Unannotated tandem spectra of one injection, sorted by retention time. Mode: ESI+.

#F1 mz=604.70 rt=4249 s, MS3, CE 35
mzs = [266.1276,342.0997,393.4050,238.1795,386.5609,341.2606,484.5676,338.1440,374.2599,265.3201];
intensities = [100,27,14,13,12,12,11,11,10,7];

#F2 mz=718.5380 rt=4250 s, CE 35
mzs = [577.4965];
intensities = [100];

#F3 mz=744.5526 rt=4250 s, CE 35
mzs = [603.5577];
intensities = [100];

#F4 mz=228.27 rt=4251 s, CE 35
mzs = [193.1684,211.0728,210.1483,175.1766,84.9099,71.0125];
intensities = [100,99,41,35,15,9];

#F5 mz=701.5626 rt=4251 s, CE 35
mzs = [364.2432,365.3892,337.3172,683.7021,338.2064,609.6222,679.6194,534.4595,585.6553,429.3430,624.2553,481.3448,591.2884,588.8303];
intensities = [100,100,44,31,10,9,8,8,8,7,7,7,6,6];

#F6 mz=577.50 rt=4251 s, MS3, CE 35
mzs = [265.3138,239.0811,503.5814,181.2135,245.3079,521.5522];
intensities = [100,21,19,12,8,7];

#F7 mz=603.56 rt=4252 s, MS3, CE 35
mzs = [265.1732,247.7714,321.6906,395.5538];
intensities = [100,84,30,8];

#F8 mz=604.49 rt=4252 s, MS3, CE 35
mzs = [266.3207,248.3820,265.0087,321.5070,220.3344,530.6373,322.5406,247.2894,456.5660];
intensities = [100,34,28,22,19,18,17,17,14];

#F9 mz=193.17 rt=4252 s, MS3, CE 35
mzs = [175.2125,133.1724,147.0762,149.2146];
intensities = [100,16,6,4];

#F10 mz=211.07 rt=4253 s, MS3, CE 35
mzs = [193.1939,175.0393,141.0404,168.9991,97.0190];
intensities = [100,35,8,5,5];

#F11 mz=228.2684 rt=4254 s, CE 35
mzs = [193.0718,211.1175,210.0538,175.1551,71.0036,147.1881,186.8995];
intensities = [100,98,39,35,19,5,5];

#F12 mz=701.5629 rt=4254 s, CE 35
mzs = [364.2908,365.3691,683.4777,337.3854,338.3269,689.0776,266.2630,687.5773,555.6257,662.5200,684.3715];
intensities = [100,73,44,23,11,9,8,7,5,4,4];

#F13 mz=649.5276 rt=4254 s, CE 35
mzs = [184.0912,631.3098,613.1028,632.1967,445.2544,474.8519,513.0287,484.3759,606.5035,572.1639];
intensities = [100,51,12,9,9,8,7,6,6,4];

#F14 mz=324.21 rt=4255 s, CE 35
mzs = [268.1149];
intensities = [100];

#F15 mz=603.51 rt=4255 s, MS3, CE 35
mzs = [265.2981,247.3363,321.2812,417.3282,246.1170];
intensities = [100,25,17,5,5];

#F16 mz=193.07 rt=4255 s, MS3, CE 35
mzs = [175.0552,147.1503,109.1317,113.1325,151.0711,164.8865,110.6523,132.9481];
intensities = [100,22,19,18,12,12,8,6];

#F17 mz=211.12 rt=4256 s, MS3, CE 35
mzs = [193.3024,175.3499,174.6299,109.2143,129.1541,146.9974,118.9263];
intensities = [100,41,33,19,13,10,8];

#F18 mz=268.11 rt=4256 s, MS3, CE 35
mzs = [212.0844,252.1559];
intensities = [100,7];

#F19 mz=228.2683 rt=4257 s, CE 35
mzs = [193.1297,211.1174,210.2447,70.9061,84.9328,186.9216,98.8596,183.1921];
intensities = [100,86,75,26,24,9,6,6];

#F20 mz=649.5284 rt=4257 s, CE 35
mzs = [631.3691,184.1394,596.3425,582.9119,471.0863,632.0157,561.3986,367.4509,575.4265,543.6306,273.0113,603.4631,417.0616,165.8361];
intensities = [100,90,59,41,29,28,24,22,20,10,10,9,8,7];

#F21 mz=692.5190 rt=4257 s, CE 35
mzs = [551.4610,650.5539];
intensities = [100,4];

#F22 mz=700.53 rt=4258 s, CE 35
mzs = [364.3013,682.6271,638.8478,643.5856];
intensities = [100,11,6,6];

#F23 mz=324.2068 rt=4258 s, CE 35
mzs = [268.1216];
intensities = [100];

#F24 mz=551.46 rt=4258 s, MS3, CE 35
mzs = [238.9680,313.6092,239.6144,257.5759];
intensities = [100,12,5,4];

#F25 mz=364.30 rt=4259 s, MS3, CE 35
mzs = [266.4097];
intensities = [100];

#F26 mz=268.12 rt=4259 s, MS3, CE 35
mzs = [212.1456,252.0865];
intensities = [100,5];

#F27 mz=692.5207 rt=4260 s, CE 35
mzs = [551.6566,550.9028];
intensities = [100,12];

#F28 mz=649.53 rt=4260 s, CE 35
mzs = [184.1023,631.4433,605.4455,569.5137,561.3625,613.1224,488.5107,521.2499,615.1018,389.2601,539.3582,507.9644,493.0275,602.9691];
intensities = [100,53,19,18,17,17,16,12,12,7,7,7,7,6];

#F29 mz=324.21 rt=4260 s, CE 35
mzs = [268.1154];
intensities = [100];

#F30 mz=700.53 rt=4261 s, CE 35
mzs = [364.3694,337.3058,682.4714,266.3115,559.4094];
intensities = [100,26,12,7,6];

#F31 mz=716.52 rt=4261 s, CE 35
mzs = [575.5909,699.2222];
intensities = [100,4];

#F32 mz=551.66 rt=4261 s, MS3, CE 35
mzs = [313.7944];
intensities = [100];

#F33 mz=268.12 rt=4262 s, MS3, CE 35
mzs = [212.0889,252.2334];
intensities = [100,4];

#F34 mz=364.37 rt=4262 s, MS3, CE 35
mzs = [266.3705];
intensities = [100];

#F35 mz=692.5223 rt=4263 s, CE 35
mzs = [551.5408,634.1193];
intensities = [100,5];

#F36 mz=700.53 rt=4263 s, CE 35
mzs = [364.2567,337.3439,266.2305,682.5170];
intensities = [100,30,11,10];

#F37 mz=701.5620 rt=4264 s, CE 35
mzs = [684.5827,683.5625,515.8325,364.1713,670.1145,338.3227,549.4866,469.2474,414.4559,625.4526,438.4291,561.3043,642.1826,658.6979];
intensities = [100,90,79,59,53,40,40,21,14,14,13,12,12,10];

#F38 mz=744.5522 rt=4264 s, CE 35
mzs = [605.6596,604.8092,603.7970,729.8864,663.7460,728.7417,543.5753,569.6097,515.0193,616.4189];
intensities = [100,24,17,11,11,10,5,4,4,4];

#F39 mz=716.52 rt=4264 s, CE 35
mzs = [575.5502,697.7128,326.0844,698.7069];
intensities = [100,5,5,4];

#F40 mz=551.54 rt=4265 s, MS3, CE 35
mzs = [239.2330,267.2845,219.4156,315.0150,210.4462];
intensities = [100,64,60,36,28];

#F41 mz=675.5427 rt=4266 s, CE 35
mzs = [657.4264,571.1481,644.0558,581.9399,501.8909,536.2938,576.9620,652.4688,618.7247,390.3729,507.8035,343.1341,585.7903,641.4512];
intensities = [100,15,14,10,8,7,7,6,5,5,5,5,5,5];

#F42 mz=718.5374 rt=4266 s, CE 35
mzs = [577.5760,578.5577];
intensities = [100,86];

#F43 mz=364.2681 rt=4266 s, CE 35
mzs = [346.2172,245.1977,305.1593,197.0568,223.1471,259.1334,328.0380,329.1869,142.8518,271.9610,332.9078,318.2532,249.2016,165.2055];
intensities = [100,27,22,18,17,17,14,12,11,11,11,11,11,9];

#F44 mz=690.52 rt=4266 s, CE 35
mzs = [549.5081];
intensities = [100];

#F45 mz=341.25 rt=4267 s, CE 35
mzs = [323.2756];
intensities = [100];

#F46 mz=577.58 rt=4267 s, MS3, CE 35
mzs = [265.3718,237.0215,503.5338,321.1028,266.0807,195.2383,313.1892,239.0955,264.4459,164.7413];
intensities = [100,32,32,25,20,17,15,11,9,7];

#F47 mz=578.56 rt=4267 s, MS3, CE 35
mzs = [265.3067,239.1577,266.3029,503.5229,321.3067,313.1946,237.1364,285.4317,238.3636,295.4829,222.3688,240.2722,249.2713,304.3880];
intensities = [100,34,26,23,22,20,16,14,14,11,10,9,9,7];

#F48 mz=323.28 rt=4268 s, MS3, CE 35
mzs = [305.2812,247.1678,241.2038,149.0905,197.0536,183.0666,213.2188,135.1934,154.8557,295.3081,281.2449,303.3546,245.3513,277.1246];
intensities = [100,33,33,32,30,26,24,23,19,19,16,15,15,13];

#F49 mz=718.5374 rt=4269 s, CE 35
mzs = [577.5768,578.5527];
intensities = [100,97];

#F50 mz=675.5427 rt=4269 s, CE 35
mzs = [587.4901,589.8582,628.8342,340.6515,657.0070,544.8837];
intensities = [100,59,21,16,15,13];

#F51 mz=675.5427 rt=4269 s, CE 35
mzs = [657.9853,658.6924,535.5399,602.4501,294.8803,566.2759,405.3038,236.9218,586.9907,434.5056,631.1686,521.9946,332.2593,578.0129];
intensities = [100,70,41,27,22,22,17,16,15,14,12,11,11,10];

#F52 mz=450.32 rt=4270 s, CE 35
mzs = [432.2583,414.2895,357.4165];
intensities = [100,75,10];

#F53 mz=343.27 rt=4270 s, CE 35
mzs = [325.3230];
intensities = [100];

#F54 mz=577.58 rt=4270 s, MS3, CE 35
mzs = [265.2248,239.1826,503.6818,246.9224,321.4776,248.8342,275.3166,221.2334,240.0558];
intensities = [100,38,21,15,11,7,7,5,5];

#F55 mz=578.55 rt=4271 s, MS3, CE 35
mzs = [265.3024,239.0214,240.0926,266.2189,322.3519,223.3017,504.7142,242.8733,536.7230,297.3662,503.5771,320.3328,205.1593,247.1617];
intensities = [100,77,32,29,27,27,27,22,18,15,13,10,9,6];

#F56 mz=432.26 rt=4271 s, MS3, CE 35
mzs = [414.3928];
intensities = [100];

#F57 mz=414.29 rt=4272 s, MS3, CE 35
mzs = [339.4143,321.3301,229.1956,243.3030,396.4255,199.1458,274.2182,215.1609,295.2132,252.2405,368.1203,159.0005,257.2130,278.1404];
intensities = [100,40,11,8,8,8,8,7,5,5,5,5,4,4];

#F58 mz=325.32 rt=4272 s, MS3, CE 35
mzs = [307.2395,247.2924,95.0884,183.1203,135.0090,119.0527,227.4038,185.0783,307.8891,169.1252,239.3840,192.9831,251.5960,250.9893];
intensities = [100,19,18,15,12,11,10,10,10,9,9,9,7,6];

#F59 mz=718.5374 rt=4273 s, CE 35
mzs = [577.5969];
intensities = [100];

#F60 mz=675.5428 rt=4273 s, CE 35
mzs = [657.4593,545.6321,607.7113,519.7274,536.1685,612.2032,617.2568];
intensities = [100,9,8,7,6,6,4];

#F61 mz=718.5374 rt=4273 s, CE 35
mzs = [577.5460,578.6248];
intensities = [100,99];

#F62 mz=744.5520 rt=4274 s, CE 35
mzs = [604.6602,603.7459];
intensities = [100,24];

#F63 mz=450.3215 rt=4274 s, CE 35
mzs = [432.2086,414.3385,357.3841];
intensities = [100,75,9];

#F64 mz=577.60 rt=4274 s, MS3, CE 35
mzs = [265.1913,239.1446,503.5750,247.2151,191.0816,194.8390,485.3968,312.3377,221.3622,321.6477];
intensities = [100,31,12,9,8,6,6,5,5,4];

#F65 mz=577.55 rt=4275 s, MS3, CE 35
mzs = [238.9825,265.3928,237.3810,219.0511,417.4633,521.3505,247.1757,418.5192];
intensities = [100,93,46,38,27,14,12,9];

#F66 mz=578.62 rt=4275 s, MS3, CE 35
mzs = [504.5199,247.1758,266.3193,196.1507,265.0765,238.7395,240.4840];
intensities = [100,51,30,23,15,15,10];

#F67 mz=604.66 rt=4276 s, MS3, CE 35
mzs = [266.3889,265.2683,248.2765,209.3855,339.3417,210.2574,307.3193,190.9811,530.8642,322.4334,548.6679];
intensities = [100,64,42,29,29,24,16,13,10,10,6];

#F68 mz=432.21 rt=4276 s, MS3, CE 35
mzs = [414.4334];
intensities = [100];

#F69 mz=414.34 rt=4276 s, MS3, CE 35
mzs = [339.3502,321.2781,396.3369,291.9266,332.3239,211.4165,175.0612,278.1818,215.0283,159.1936,203.2296,241.2402,320.2662,158.1053];
intensities = [100,38,15,8,8,8,7,7,6,6,6,5,5,4];

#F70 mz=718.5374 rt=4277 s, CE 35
mzs = [577.5480];
intensities = [100];

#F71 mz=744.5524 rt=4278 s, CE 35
mzs = [603.5324];
intensities = [100];

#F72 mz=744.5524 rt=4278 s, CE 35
mzs = [604.6484,603.8197];
intensities = [100,21];

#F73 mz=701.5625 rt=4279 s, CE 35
mzs = [365.4081,364.2896,612.2537,683.4588,630.6672,640.2184,549.2556,682.4333,585.6863,677.1348,684.3881,209.1195];
intensities = [100,24,18,14,13,12,8,6,6,6,5,5];

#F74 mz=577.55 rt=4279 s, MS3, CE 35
mzs = [265.2684,239.0716,503.8185,271.2017,485.2390,237.4189];
intensities = [100,54,30,22,18,16];

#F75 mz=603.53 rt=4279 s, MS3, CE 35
mzs = [529.6465,265.4185,247.1017,403.3906,256.4698,291.1886,339.0356];
intensities = [100,81,40,40,30,16,10];

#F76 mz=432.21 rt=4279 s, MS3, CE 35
mzs = [414.4908,413.8089];
intensities = [100,11];

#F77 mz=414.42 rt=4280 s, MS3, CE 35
mzs = [339.3358,321.3138,396.3285,278.1858,203.2716,297.3133,266.1762,304.1550];
intensities = [100,28,8,6,6,5,5,4];

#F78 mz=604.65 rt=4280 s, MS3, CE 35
mzs = [266.2670,247.1647,248.1606,265.3293,529.5413,512.7772,530.7479,458.7145,339.5254,206.2977,209.1213];
intensities = [100,58,54,39,24,23,21,15,14,12,7];

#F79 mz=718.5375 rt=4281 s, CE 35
mzs = [577.5851,576.8583];
intensities = [100,11];

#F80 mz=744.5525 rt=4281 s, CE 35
mzs = [603.5817];
intensities = [100];

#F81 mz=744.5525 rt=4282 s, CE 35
mzs = [604.7060,603.7874];
intensities = [100,25];

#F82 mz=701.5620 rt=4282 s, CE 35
mzs = [364.2586,365.3793,338.3785,622.4207,683.0608,618.9670,683.7004,362.2925,326.2103];
intensities = [100,45,13,10,9,7,7,5,4];

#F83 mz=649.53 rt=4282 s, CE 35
mzs = [184.1329,487.4512,617.3478,631.4689,488.2297,626.0787,590.0998,561.5023,378.7956,548.4005,385.2197,593.3441,582.8723,567.6041];
intensities = [100,55,29,26,25,20,14,14,13,10,10,9,8,7];

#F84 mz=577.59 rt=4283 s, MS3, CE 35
mzs = [265.4303,503.3391,238.7942,165.3953,221.0923,340.2123,172.9361,321.5453,247.3341,313.2795];
intensities = [100,68,68,44,44,37,23,20,17,9];

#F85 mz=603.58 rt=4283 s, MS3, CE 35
mzs = [265.2852,339.2762,247.3089,321.3007,320.3071,323.7481];
intensities = [100,42,29,19,7,5];

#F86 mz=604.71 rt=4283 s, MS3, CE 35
mzs = [266.3835,264.4037,530.2405,265.2089,339.2471,196.2135,187.1461,237.9503,340.3652,205.1544,182.1015];
intensities = [100,61,50,45,44,34,25,25,13,13,12];

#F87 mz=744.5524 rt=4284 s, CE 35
mzs = [603.5258];
intensities = [100];

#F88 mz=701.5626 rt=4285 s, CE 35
mzs = [364.2905,365.3679,683.3887,337.3888,266.3302,689.5688,551.7689,684.4901,516.5518,665.1143,553.4271,644.2967];
intensities = [100,53,44,33,8,7,7,6,6,5,4,4];

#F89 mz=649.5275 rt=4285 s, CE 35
mzs = [487.5336,184.0117,631.2300,559.5382,218.8489,566.0740,620.8926,611.0104,335.2425,579.4575,507.4453,259.1184,613.6807];
intensities = [100,65,35,20,16,14,13,12,11,9,9,8,5];

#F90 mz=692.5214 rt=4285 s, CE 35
mzs = [551.4964,550.1660,620.8012];
intensities = [100,4,4];

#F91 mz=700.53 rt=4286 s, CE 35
mzs = [364.4042,682.4000,390.1958,657.2036];
intensities = [100,24,7,4];

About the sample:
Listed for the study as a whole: food metagenome, blank sample
MS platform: LTQ-FT (Thermo Fisher Scientific)
Sample: organism: food metagenome; food: Cheeses (processed)
Dataset: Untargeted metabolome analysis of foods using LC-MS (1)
